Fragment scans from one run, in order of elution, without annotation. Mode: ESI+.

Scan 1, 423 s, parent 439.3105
"mass","INTENSITY (%)"
"311.174","12"
"293.164","58"
"277.161","10"
"276.157","12"
"275.152","100"
"257.142","19"
"239.133","23"
"201.185","5"

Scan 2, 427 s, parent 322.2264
"mass","INTENSITY (%)"
"304.190","22"
"303.185","100"
"285.173","26"
"267.160","22"
"223.048","60"
"167.023","47"
"149.011","36"
"131.000","24"
"112.026","9"
"95.084","7"

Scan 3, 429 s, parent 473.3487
"mass","INTENSITY (%)"
"377.223","21"
"359.210","34"
"303.186","100"
"285.175","18"
"223.049","86"
"217.124","51"
"167.023","34"
"149.012","27"
"131.001","17"
"112.027","62"

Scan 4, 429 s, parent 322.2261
"mass","INTENSITY (%)"
"303.184","100"
"285.172","21"
"267.165","14"
"223.046","22"
"167.021","33"
"149.011","25"
"131.000","14"
"112.992","10"
"112.025","16"
"100.988","10"

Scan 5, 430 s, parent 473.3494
"mass","INTENSITY (%)"
"377.221","21"
"359.213","49"
"322.227","32"
"303.183","100"
"286.182","19"
"267.163","21"
"223.048","78"
"217.126","18"
"167.022","19"
"112.028","19"

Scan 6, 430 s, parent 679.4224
"mass","INTENSITY (%)"
"569.404","16"
"395.183","9"
"359.210","26"
"341.199","21"
"321.195","18"
"304.186","16"
"303.184","100"
"285.172","14"
"267.163","10"
"184.072","8"

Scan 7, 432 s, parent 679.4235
"mass","INTENSITY (%)"
"570.409","7"
"569.404","22"
"377.223","14"
"375.251","8"
"359.210","49"
"341.198","17"
"321.197","21"
"304.185","14"
"303.184","100"
"285.174","23"

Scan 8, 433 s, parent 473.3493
"mass","INTENSITY (%)"
"377.219","67"
"359.210","62"
"322.227","44"
"321.197","31"
"303.184","100"
"223.048","90"
"217.127","51"
"167.023","35"
"149.011","30"
"112.027","24"

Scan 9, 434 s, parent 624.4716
"mass","INTENSITY (%)"
"622.029","40"
"377.220","8"
"359.211","9"
"326.238","8"
"325.235","100"
"322.728","20"
"322.226","53"
"303.183","7"
"223.049","7"
"217.127","23"

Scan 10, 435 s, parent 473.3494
"mass","INTENSITY (%)"
"377.221","48"
"359.211","48"
"322.224","56"
"303.184","100"
"285.173","21"
"267.169","19"
"223.049","84"
"217.129","36"
"167.022","46"
"149.011","31"

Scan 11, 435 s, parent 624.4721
"mass","INTENSITY (%)"
"622.029","100"
"540.004","14"
"377.221","6"
"359.211","8"
"326.238","6"
"325.235","89"
"322.727","17"
"322.226","38"
"223.048","7"
"217.127","15"

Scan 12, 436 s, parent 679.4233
"mass","INTENSITY (%)"
"569.408","13"
"377.220","9"
"375.247","9"
"359.209","34"
"341.198","16"
"321.194","11"
"304.187","9"
"303.185","100"
"285.172","22"
"267.163","10"

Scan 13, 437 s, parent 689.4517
"mass","INTENSITY (%)"
"405.214","22"
"387.208","46"
"377.218","10"
"359.212","25"
"341.200","18"
"321.196","22"
"304.190","14"
"303.185","100"
"285.175","13"
"267.162","14"

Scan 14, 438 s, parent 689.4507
"mass","INTENSITY (%)"
"405.216","31"
"388.206","13"
"387.205","49"
"359.212","56"
"341.200","18"
"321.193","23"
"304.188","17"
"303.185","100"
"285.172","36"
"267.163","14"

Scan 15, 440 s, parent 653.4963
"mass","INTENSITY (%)"
"389.186","11"
"353.265","11"
"352.253","13"
"351.248","92"
"349.230","16"
"326.234","35"
"325.237","100"
"285.252","15"
"194.114","22"
"180.096","20"

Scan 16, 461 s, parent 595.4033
"mass","INTENSITY (%)"
"336.192","23"
"335.190","100"
"318.181","12"
"317.178","70"

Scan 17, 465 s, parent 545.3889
"mass","INTENSITY (%)"
"337.195","4"
"336.191","13"
"335.189","100"
"318.182","11"
"317.178","64"
"301.203","5"

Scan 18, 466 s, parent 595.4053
"mass","INTENSITY (%)"
"337.197","4"
"336.195","24"
"335.188","100"
"329.202","5"
"318.181","24"
"317.178","66"

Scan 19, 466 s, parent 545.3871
"mass","INTENSITY (%)"
"375.137","5"
"336.195","16"
"335.190","100"
"318.181","15"
"317.178","83"
"206.122","4"

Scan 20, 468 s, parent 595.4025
"mass","INTENSITY (%)"
"337.189","11"
"336.192","21"
"335.188","100"
"319.222","6"
"319.165","5"
"318.185","8"
"317.176","74"
"303.180","5"
"286.155","4"
"199.033","7"

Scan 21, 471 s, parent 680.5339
"mass","INTENSITY (%)"
"354.269","8"
"353.266","100"
"350.759","6"
"350.258","20"
"231.143","15"
"223.049","4"

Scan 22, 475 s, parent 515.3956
"mass","INTENSITY (%)"
"387.240","43"
"350.758","26"
"350.255","46"
"331.214","100"
"313.209","50"
"295.192","22"
"231.144","53"
"223.048","61"
"167.021","26"
"112.027","23"

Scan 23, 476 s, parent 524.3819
"mass","INTENSITY (%)"
"423.222","32"
"407.210","32"
"405.213","98"
"403.213","45"
"347.199","28"
"313.274","100"
"243.016","26"
"241.020","39"
"239.233","32"
"208.993","25"

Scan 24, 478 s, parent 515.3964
"mass","INTENSITY (%)"
"405.257","24"
"387.242","60"
"350.760","26"
"350.256","59"
"332.217","23"
"331.216","100"
"313.206","26"
"295.192","24"
"231.144","44"
"223.048","67"

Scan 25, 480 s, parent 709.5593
"mass","INTENSITY (%)"
"380.286","14"
"379.282","74"
"354.270","17"
"353.267","100"

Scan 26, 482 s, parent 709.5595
"mass","INTENSITY (%)"
"380.288","22"
"379.282","92"
"355.280","7"
"354.273","20"
"353.266","100"
"184.075","8"

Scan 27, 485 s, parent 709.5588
"mass","INTENSITY (%)"
"380.286","22"
"379.282","100"
"354.270","8"
"353.266","42"

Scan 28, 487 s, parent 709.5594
"mass","INTENSITY (%)"
"380.286","29"
"379.282","100"
"354.269","10"
"353.266","43"

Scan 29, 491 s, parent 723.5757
"mass","INTENSITY (%)"
"380.288","16"
"379.282","100"
"368.288","8"
"367.283","34"
"365.108","7"

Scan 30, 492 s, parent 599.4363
"mass","INTENSITY (%)"
"355.220","29"
"338.213","20"
"337.203","100"
"319.194","26"

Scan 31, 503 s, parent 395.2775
"mass","INTENSITY (%)"
"203.023","20"
"191.001","25"
"189.005","80"
"185.010","23"
"177.005","35"
"176.987","30"
"174.991","100"
"173.009","20"
"170.993","21"
"158.994","27"

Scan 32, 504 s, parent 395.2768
"mass","INTENSITY (%)"
"203.020","32"
"189.004","86"
"177.004","39"
"176.985","63"
"174.989","100"
"173.012","55"
"170.993","42"
"148.960","39"
"145.015","39"
"130.999","26"

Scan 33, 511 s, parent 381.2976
"mass","INTENSITY (%)"
"203.020","58"
"199.026","48"
"191.001","56"
"189.005","100"
"187.005","26"
"185.009","89"
"176.985","29"
"174.989","70"
"170.994","52"
"167.038","26"

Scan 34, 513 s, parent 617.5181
"mass","INTENSITY (%)"
"617.514","100"
"558.018","13"
"540.004","37"
"477.993","17"
"455.989","7"
"393.970","16"
"355.193","24"
"354.197","37"
"351.966","7"
"336.183","11"

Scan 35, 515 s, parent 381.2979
"mass","INTENSITY (%)"
"381.298","100"
"203.022","33"
"199.027","42"
"191.003","30"
"189.004","76"
"185.010","41"
"174.989","53"
"170.997","29"
"167.039","34"
"149.010","23"

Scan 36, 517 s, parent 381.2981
"mass","INTENSITY (%)"
"381.298","100"
"203.020","43"
"199.028","25"
"191.003","23"
"189.006","67"
"185.011","54"
"174.990","60"
"167.035","31"
"161.012","34"
"159.012","30"

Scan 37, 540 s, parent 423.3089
"mass","INTENSITY (%)"
"423.309","100"
"395.230","16"
"203.019","19"
"191.015","19"
"189.008","37"
"185.013","14"
"179.000","19"
"177.003","14"
"174.988","34"
"173.008","21"

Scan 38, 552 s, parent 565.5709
"mass","INTENSITY (%)"
"365.107","7"
"327.336","17"
"311.312","16"
"310.311","77"
"309.328","17"
"299.304","23"
"283.283","17"
"282.280","100"
"281.294","18"
"159.082","10"

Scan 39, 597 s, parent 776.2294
"mass","INTENSITY (%)"
"429.090","24"
"371.100","25"
"359.028","51"
"356.072","32"
"355.072","100"
"299.062","46"
"285.007","24"
"281.053","20"
"225.044","21"
"223.066","22"

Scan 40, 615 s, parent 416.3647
"mass","INTENSITY (%)"
"416.365","29"
"191.105","24"
"177.091","11"
"164.083","4"
"152.080","12"
"151.075","100"
"150.066","19"
"123.079","5"

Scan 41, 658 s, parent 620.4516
"mass","INTENSITY (%)"
"558.022","31"
"541.005","11"
"540.006","100"
"477.989","30"
"475.995","17"
"455.987","15"
"415.967","14"
"393.971","25"
"331.953","8"
"269.939","7"

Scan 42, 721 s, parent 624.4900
"mass","INTENSITY (%)"
"622.028","100"
"540.005","13"
"477.987","5"

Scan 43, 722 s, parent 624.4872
"mass","INTENSITY (%)"
"622.028","100"
"558.018","4"
"540.008","12"

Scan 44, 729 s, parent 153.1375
"mass","INTENSITY (%)"
"153.138","100"
"137.101","15"
"136.092","9"
"135.092","13"
"134.077","7"
"122.067","7"
"112.095","11"
"111.087","8"
"109.073","8"
"83.065","7"

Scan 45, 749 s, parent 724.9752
"mass","INTENSITY (%)"
"724.983","10"
"713.968","11"
"711.960","20"
"703.955","51"
"702.964","16"
"701.963","100"
"685.943","11"
"683.951","34"
"582.020","13"
"121.964","7"

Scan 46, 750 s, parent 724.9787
"mass","INTENSITY (%)"
"713.951","10"
"703.962","54"
"702.980","11"
"701.962","100"
"683.946","17"
"681.946","20"
"622.021","10"
"602.025","12"
"582.014","11"
"395.964","9"

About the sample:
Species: Homo sapiens
Acquired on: maXis
Run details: clinical group: healthy; material: breast milk; method: positive ESI, C18 RP-UPLC, maXis Impact, 10 uL injection; extract: methanol-water (4:1)
MassIVE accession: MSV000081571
